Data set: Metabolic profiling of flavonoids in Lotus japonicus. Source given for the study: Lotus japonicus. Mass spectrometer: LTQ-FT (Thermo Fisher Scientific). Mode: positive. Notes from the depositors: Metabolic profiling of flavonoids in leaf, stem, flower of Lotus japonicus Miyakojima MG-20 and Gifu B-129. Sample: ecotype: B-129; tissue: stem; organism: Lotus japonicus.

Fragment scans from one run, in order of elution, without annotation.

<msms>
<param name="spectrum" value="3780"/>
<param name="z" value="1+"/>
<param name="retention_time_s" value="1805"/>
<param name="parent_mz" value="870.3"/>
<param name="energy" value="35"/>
<moz>438.1 439.1 287.1 433.0 276.0 258.1 852.3 594.8</moz>
<ab>1.000 0.157 0.073 0.064 0.043 0.023 0.021 0.021</ab>
</msms>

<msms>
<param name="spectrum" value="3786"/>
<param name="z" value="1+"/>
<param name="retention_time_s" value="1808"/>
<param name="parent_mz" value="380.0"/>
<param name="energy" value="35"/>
<moz>312.0 311.0 310.0 313.1</moz>
<ab>1.000 0.421 0.153 0.109</ab>
</msms>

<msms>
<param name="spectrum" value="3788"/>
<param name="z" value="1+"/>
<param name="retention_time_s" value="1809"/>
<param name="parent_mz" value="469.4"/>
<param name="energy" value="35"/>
<moz>451.1 450.2 452.1 235.2 275.2 423.0 433.1 397.3 293.1 421.9 307.3 449.5 424.1 425.2 427.0 209.1 448.2 271.2 428.0 426.2 334.1 453.3 409.2 386.8 436.0 396.1 446.1 407.0</moz>
<ab>1.000 0.852 0.451 0.307 0.294 0.267 0.224 0.212 0.188 0.184 0.182 0.145 0.139 0.128 0.112 0.109 0.094 0.090 0.085 0.080 0.078 0.071 0.069 0.068 0.066 0.065 0.063 0.063</ab>
</msms>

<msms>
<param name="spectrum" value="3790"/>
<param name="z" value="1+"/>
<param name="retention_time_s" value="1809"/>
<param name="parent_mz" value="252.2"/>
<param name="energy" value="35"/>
<moz>207.1 208.1 211.1 195.2 175.0 230.3 174.3 173.2</moz>
<ab>1.000 0.118 0.069 0.041 0.041 0.035 0.032 0.023</ab>
</msms>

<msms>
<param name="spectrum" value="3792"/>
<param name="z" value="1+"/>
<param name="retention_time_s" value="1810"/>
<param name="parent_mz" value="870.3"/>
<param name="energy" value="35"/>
<moz>438.1 439.1 287.1 433.1 851.0 276.1 706.0 594.8 258.1</moz>
<ab>1.000 0.156 0.085 0.072 0.032 0.029 0.022 0.021 0.020</ab>
</msms>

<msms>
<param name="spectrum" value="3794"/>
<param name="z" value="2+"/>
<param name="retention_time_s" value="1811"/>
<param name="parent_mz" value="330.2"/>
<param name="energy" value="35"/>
<moz>316.4 562.3 563.4 273.6 307.4 284.2 517.3 546.3 274.3 534.4 564.4 294.3 283.1 253.0 518.3 285.2 293.4 590.4 308.4 321.8 250.7 547.3 298.7 175.1</moz>
<ab>1.000 0.677 0.256 0.211 0.126 0.118 0.092 0.070 0.063 0.062 0.053 0.045 0.044 0.044 0.042 0.041 0.038 0.038 0.037 0.030 0.030 0.027 0.021 0.020</ab>
</msms>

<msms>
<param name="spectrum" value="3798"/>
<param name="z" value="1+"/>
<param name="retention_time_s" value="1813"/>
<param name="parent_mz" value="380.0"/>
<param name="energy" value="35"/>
<moz>312.0 311.0 310.0 312.9</moz>
<ab>1.000 0.427 0.255 0.119</ab>
</msms>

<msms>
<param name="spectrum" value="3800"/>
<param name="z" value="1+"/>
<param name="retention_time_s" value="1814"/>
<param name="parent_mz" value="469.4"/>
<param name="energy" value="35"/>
<moz>451.1 452.1 450.1 307.1 235.2 446.3 423.1 453.1 289.0 397.3 396.2 425.1 433.1 438.5 271.1 427.2 292.2 459.6 429.2 436.3 412.3 209.0 426.3 293.2 424.2 447.3 418.7 383.3</moz>
<ab>1.000 0.803 0.728 0.437 0.295 0.193 0.142 0.130 0.125 0.117 0.105 0.098 0.097 0.091 0.081 0.080 0.072 0.071 0.070 0.070 0.068 0.068 0.068 0.066 0.065 0.065 0.065 0.063</ab>
</msms>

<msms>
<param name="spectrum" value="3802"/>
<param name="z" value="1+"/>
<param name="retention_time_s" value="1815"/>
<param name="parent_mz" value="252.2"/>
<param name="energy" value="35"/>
<moz>207.1 208.2 211.0 175.2 174.1 195.2 235.2 197.2</moz>
<ab>1.000 0.082 0.048 0.047 0.030 0.030 0.024 0.021</ab>
</msms>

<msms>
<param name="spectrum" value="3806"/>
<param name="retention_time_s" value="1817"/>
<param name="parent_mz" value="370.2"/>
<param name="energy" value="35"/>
<moz>352.7 335.1 177.1 207.1 353.8 351.1</moz>
<ab>1.000 0.813 0.149 0.058 0.023 0.023</ab>
</msms>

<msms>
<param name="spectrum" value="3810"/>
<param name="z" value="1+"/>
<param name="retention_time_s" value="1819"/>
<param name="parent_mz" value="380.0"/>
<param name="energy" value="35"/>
<moz>311.9 311.0 310.0 312.9</moz>
<ab>1.000 0.421 0.246 0.128</ab>
</msms>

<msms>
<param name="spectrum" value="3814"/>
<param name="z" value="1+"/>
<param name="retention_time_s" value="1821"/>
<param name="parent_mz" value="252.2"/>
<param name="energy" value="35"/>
<moz>207.2 208.2 175.1 211.0 195.2 173.2 174.3</moz>
<ab>1.000 0.100 0.033 0.030 0.027 0.027 0.022</ab>
</msms>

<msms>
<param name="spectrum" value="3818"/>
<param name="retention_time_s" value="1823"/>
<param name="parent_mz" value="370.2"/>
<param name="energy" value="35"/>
<moz>352.7 335.1 177.1 207.1</moz>
<ab>1.000 0.866 0.155 0.085</ab>
</msms>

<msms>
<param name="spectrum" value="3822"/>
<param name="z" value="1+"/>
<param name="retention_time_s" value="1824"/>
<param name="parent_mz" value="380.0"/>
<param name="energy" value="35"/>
<moz>311.9 311.0 309.9 313.0</moz>
<ab>1.000 0.428 0.207 0.121</ab>
</msms>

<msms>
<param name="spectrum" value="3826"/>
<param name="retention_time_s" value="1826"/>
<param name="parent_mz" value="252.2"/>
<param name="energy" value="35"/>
<moz>207.1 211.1 208.2 175.2 235.1 236.0 173.2</moz>
<ab>1.000 0.097 0.080 0.045 0.040 0.029 0.023</ab>
</msms>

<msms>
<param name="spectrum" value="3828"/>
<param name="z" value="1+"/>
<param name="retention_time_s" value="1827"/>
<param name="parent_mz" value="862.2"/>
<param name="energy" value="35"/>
<moz>430.1 431.1 268.1 287.1 576.1 842.5 250.1 433.0 715.9</moz>
<ab>1.000 0.150 0.083 0.031 0.030 0.027 0.027 0.025 0.021</ab>
</msms>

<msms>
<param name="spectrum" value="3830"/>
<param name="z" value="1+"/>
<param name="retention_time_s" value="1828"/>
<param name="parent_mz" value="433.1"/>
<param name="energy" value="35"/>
<moz>301.1 302.1 287.2 415.2</moz>
<ab>1.000 0.178 0.062 0.041</ab>
</msms>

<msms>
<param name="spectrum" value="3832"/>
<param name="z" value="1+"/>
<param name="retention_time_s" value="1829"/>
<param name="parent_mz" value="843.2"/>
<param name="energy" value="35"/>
<moz>680.9 433.0 287.1 535.0 681.9 288.0 696.9</moz>
<ab>1.000 0.333 0.321 0.058 0.043 0.025 0.022</ab>
</msms>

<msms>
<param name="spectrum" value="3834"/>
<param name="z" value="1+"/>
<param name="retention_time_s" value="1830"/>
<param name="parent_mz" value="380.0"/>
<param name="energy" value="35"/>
<moz>312.0 311.0 310.0 313.1</moz>
<ab>1.000 0.441 0.143 0.117</ab>
</msms>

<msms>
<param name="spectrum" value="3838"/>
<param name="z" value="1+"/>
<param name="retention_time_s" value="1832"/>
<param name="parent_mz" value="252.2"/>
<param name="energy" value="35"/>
<moz>207.1 208.0 175.1 211.1 195.1 179.2 163.0 235.0 174.0</moz>
<ab>1.000 0.103 0.064 0.055 0.046 0.037 0.032 0.030 0.025</ab>
</msms>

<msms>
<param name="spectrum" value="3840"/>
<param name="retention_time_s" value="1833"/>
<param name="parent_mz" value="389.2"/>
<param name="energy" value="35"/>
<moz>371.2 372.2 227.2 209.1</moz>
<ab>1.000 0.208 0.151 0.066</ab>
</msms>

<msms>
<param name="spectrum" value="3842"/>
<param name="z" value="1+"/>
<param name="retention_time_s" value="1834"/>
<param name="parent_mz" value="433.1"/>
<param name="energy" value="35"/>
<moz>301.1 302.1 415.2</moz>
<ab>1.000 0.162 0.026</ab>
</msms>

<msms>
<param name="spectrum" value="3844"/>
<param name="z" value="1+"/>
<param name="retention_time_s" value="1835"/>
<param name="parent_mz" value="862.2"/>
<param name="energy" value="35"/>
<moz>430.1 431.1 268.3 287.0 433.0 250.1 716.0</moz>
<ab>1.000 0.144 0.094 0.075 0.045 0.029 0.024</ab>
</msms>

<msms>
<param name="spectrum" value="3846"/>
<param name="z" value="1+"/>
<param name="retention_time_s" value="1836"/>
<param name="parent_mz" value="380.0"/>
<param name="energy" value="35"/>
<moz>312.0 311.0 310.0 313.0</moz>
<ab>1.000 0.410 0.185 0.122</ab>
</msms>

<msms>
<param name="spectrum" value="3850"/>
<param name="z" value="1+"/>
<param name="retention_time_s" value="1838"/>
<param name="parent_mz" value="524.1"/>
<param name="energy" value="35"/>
<moz>370.0 481.1 371.2 220.1</moz>
<ab>1.000 0.217 0.122 0.058</ab>
</msms>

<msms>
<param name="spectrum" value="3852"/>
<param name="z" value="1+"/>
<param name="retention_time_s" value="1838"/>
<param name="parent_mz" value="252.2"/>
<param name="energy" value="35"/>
<moz>207.1 208.1 211.2 175.1 173.1 174.1 235.1</moz>
<ab>1.000 0.097 0.048 0.041 0.026 0.023 0.021</ab>
</msms>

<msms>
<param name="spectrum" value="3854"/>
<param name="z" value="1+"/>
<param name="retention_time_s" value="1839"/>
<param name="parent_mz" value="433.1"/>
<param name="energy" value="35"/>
<moz>301.1 302.1</moz>
<ab>1.000 0.173</ab>
</msms>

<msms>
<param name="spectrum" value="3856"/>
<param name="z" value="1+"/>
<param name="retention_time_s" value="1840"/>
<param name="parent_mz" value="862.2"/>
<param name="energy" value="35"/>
<moz>430.1 431.2 268.1 432.9 287.2 250.1 594.9</moz>
<ab>1.000 0.144 0.117 0.055 0.053 0.022 0.021</ab>
</msms>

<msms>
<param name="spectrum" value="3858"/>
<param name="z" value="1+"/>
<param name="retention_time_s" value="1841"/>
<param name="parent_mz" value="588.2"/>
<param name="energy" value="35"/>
<moz>570.1 408.0 423.8 244.0 406.0 571.1 331.2 495.1 569.4 407.4 409.1 426.0 405.3 292.1 425.3 184.1 273.9 261.9 411.2 202.1 333.1 571.9 186.9 271.2 558.3 260.2 410.4 543.3</moz>
<ab>1.000 0.897 0.630 0.521 0.281 0.239 0.209 0.162 0.125 0.121 0.115 0.103 0.091 0.074 0.071 0.068 0.062 0.058 0.058 0.045 0.040 0.033 0.029 0.028 0.027 0.027 0.026 0.026</ab>
</msms>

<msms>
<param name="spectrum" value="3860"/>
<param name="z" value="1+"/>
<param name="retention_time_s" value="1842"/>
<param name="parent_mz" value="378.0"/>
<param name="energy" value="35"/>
<moz>309.9 309.1 310.9 307.9</moz>
<ab>1.000 0.213 0.140 0.039</ab>
</msms>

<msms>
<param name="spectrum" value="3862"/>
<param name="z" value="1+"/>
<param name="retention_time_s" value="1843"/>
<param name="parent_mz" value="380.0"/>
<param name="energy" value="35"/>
<moz>311.9 311.0 309.9 313.0</moz>
<ab>1.000 0.410 0.159 0.120</ab>
</msms>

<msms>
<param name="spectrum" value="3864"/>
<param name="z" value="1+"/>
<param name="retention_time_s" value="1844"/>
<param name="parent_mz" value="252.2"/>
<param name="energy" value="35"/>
<moz>207.1 208.1 211.1 231.7 175.0 232.7</moz>
<ab>1.000 0.095 0.068 0.038 0.037 0.022</ab>
</msms>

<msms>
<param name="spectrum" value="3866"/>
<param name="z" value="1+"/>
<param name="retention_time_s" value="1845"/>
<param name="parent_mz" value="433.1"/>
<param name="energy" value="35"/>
<moz>301.1 302.1</moz>
<ab>1.000 0.177</ab>
</msms>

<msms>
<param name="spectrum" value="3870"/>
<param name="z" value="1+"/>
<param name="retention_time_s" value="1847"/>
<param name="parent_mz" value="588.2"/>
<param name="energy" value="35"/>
<moz>423.8 244.0 406.0 331.2 425.8 495.1 408.1 570.0 405.4 184.1 262.0 202.1 568.9 333.1 187.1 261.4 571.0 315.0</moz>
<ab>1.000 0.775 0.478 0.397 0.299 0.290 0.232 0.181 0.173 0.142 0.109 0.072 0.052 0.051 0.036 0.030 0.027 0.025</ab>
</msms>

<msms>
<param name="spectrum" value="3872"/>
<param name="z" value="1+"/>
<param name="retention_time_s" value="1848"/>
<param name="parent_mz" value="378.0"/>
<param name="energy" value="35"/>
<moz>310.0 309.2 311.0 308.0</moz>
<ab>1.000 0.237 0.113 0.042</ab>
</msms>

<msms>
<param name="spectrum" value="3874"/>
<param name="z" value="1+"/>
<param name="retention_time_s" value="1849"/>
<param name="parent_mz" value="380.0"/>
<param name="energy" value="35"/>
<moz>311.9 311.0 310.1 312.9</moz>
<ab>1.000 0.358 0.172 0.133</ab>
</msms>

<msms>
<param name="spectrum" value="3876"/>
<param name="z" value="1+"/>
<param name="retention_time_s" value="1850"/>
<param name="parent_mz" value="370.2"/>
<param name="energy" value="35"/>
<moz>352.7 335.1 177.0 352.0 353.8 159.1 336.1</moz>
<ab>1.000 0.749 0.194 0.136 0.030 0.021 0.021</ab>
</msms>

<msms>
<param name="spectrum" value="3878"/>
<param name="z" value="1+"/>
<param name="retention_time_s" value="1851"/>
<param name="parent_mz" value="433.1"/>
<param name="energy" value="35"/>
<moz>301.1 302.1</moz>
<ab>1.000 0.172</ab>
</msms>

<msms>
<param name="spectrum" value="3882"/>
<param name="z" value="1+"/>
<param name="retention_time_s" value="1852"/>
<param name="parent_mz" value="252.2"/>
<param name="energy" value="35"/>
<moz>207.1 208.1 210.9 175.1 174.4 231.3 195.0</moz>
<ab>1.000 0.074 0.046 0.037 0.028 0.025 0.024</ab>
</msms>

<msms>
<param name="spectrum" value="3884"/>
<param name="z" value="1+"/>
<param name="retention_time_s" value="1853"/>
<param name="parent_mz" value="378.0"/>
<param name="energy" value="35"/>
<moz>310.0 309.2 311.0 308.0</moz>
<ab>1.000 0.268 0.117 0.050</ab>
</msms>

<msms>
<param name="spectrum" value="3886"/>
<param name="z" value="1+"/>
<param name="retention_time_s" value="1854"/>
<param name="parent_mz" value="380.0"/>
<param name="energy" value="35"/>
<moz>311.9 310.9 310.0 312.9</moz>
<ab>1.000 0.414 0.178 0.142</ab>
</msms>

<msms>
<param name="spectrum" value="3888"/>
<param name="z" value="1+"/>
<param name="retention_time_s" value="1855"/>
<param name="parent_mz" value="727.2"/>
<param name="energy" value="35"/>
<moz>433.0 595.0 287.2 317.2 479.0 564.9 318.1 359.0 547.1 479.9 581.2</moz>
<ab>1.000 0.491 0.393 0.314 0.217 0.071 0.037 0.037 0.028 0.022 0.020</ab>
</msms>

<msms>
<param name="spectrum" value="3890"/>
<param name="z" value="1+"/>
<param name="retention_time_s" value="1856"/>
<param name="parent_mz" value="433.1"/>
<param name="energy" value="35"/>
<moz>301.2 302.2 287.1 415.1</moz>
<ab>1.000 0.190 0.045 0.020</ab>
</msms>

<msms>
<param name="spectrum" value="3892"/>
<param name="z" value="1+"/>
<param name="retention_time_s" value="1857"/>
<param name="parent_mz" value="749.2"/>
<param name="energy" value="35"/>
<moz>603.2 604.1 317.1 513.1 587.0</moz>
<ab>1.000 0.268 0.167 0.028 0.022</ab>
</msms>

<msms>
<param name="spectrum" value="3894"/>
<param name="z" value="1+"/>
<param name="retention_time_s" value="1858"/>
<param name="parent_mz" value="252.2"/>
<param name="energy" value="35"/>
<moz>207.0 208.0 175.1 211.0 116.0 174.2 173.1 235.0</moz>
<ab>1.000 0.105 0.060 0.048 0.025 0.024 0.022 0.022</ab>
</msms>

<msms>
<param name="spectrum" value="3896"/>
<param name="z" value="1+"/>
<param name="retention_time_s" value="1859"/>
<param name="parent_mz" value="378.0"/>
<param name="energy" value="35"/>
<moz>309.9 309.2 311.0 308.0</moz>
<ab>1.000 0.216 0.123 0.062</ab>
</msms>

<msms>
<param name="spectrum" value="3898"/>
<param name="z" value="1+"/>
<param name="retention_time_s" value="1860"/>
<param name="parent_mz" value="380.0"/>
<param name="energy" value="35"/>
<moz>312.0 311.0 310.0 313.0</moz>
<ab>1.000 0.438 0.172 0.121</ab>
</msms>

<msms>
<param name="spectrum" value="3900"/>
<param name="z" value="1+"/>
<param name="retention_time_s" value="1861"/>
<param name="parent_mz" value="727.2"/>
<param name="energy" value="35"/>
<moz>432.9 594.8 287.1 317.1</moz>
<ab>1.000 0.483 0.371 0.033</ab>
</msms>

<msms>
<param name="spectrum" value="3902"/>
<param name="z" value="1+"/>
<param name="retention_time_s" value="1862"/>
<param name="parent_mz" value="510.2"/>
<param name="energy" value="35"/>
<moz>388.9 209.1 235.0 371.1 357.1 330.0 205.1 353.1 167.1 312.0 389.9 181.1 193.1 223.1 359.1 341.2 217.2 339.1 191.2 187.1 177.1 179.1 210.1 372.2 358.2 321.1 247.1 161.1</moz>
<ab>1.000 0.763 0.375 0.361 0.348 0.281 0.148 0.126 0.100 0.086 0.072 0.070 0.062 0.061 0.054 0.049 0.043 0.042 0.040 0.039 0.039 0.035 0.031 0.031 0.031 0.031 0.027 0.026</ab>
</msms>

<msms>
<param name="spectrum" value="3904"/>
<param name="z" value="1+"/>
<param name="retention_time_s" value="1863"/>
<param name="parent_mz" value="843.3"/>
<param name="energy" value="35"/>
<moz>433.1 287.1 595.0</moz>
<ab>1.000 0.868 0.027</ab>
</msms>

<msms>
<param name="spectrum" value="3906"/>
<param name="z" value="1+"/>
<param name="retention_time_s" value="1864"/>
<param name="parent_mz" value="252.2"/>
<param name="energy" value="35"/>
<moz>207.1 208.2 211.1 175.1 195.2</moz>
<ab>1.000 0.073 0.065 0.049 0.024</ab>
</msms>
